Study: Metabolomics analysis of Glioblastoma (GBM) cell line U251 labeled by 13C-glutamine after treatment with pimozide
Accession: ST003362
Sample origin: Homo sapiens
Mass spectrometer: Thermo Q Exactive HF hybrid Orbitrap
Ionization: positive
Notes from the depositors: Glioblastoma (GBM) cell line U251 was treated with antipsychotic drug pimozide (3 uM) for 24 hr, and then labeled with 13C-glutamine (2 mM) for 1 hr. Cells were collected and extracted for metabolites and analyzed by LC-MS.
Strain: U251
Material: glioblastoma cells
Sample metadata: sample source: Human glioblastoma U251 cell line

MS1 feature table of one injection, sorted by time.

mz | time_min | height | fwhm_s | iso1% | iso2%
199.133 | 16.28 | 3.8e5 | 8 | 11 | -
787.406 | 16.29 | 1.6e5 | 2 | 84 | -
258.169 | 16.31 | 1.5e5 | 5 | - | -
144.174 | 16.32 | 2.5e5 | 9 | - | -
255.159 | 16.35 | 3.2e5 | 4 | - | -
273.169 | 16.35 | 2.1e5 | 3 | - | -
717.068 | 16.37 | 2.1e5 | 4 | 12 | -
382.242 | 16.37 | 1.6e5 | 2 | 27 | -
342.263 | 16.38 | 4.3e5 | 3 | - | -
716.734 | 16.38 | 1.6e5 | 4 | - | -
232.154 | 16.40 | 6.0e5 | 3 | 13 | -
230.154 | 16.40 | 2.1e5 | 6 | - | -
97.065 | 16.41 | 5.8e5 | 8 | 7 | -
343.135 | 16.41 | 2.0e5 | 5 | - | -
338.180 | 16.41 | 1.7e5 | 4 | - | -
226.143 | 16.44 | 1.8e5 | 3 | - | -
320.206 | 16.44 | 2.7e5 | 5 | 19 | -
211.132 | 16.44 | 3.3e5 | 7 | 15 | -
318.190 | 16.45 | 6.9e5 | 4 | 17 | -
223.132 | 16.46 | 2.0e5 | 4 | - | -
256.154 | 16.46 | 1.1e6 | 7 | - | -
240.159 | 16.46 | 1.5e5 | 3 | - | -
257.157 | 16.47 | 1.7e5 | 5 | - | -
426.269 | 16.48 | 1.5e5 | 2 | 29 | -
218.138 | 16.49 | 1.6e5 | 4 | - | -
246.169 | 16.49 | 2.3e5 | 4 | 11 | -
144.138 | 16.50 | 1.5e5 | 4 | - | -
270.169 | 16.51 | 7.3e5 | 4 | 15 | -
113.096 | 16.51 | 3.4e5 | 3 | 9 | -
253.143 | 16.52 | 5.0e5 | 5 | - | -
242.174 | 16.54 | 1.8e5 | 2 | - | -
209.117 | 16.54 | 2.0e5 | 4 | - | -
313.161 | 16.54 | 3.3e5 | 2 | 20 | -
867.199 | 16.54 | 1.6e5 | 4 | 85 | -
867.283 | 16.55 | 1.8e5 | 4 | - | -
141.091 | 16.55 | 2.1e5 | 5 | - | -
470.295 | 16.55 | 1.7e5 | 2 | - | -
318.190 | 16.56 | 7.8e5 | 5 | 17 | -
260.149 | 16.58 | 2.0e5 | 8 | - | -
174.185 | 16.61 | 3.6e5 | 5 | - | -
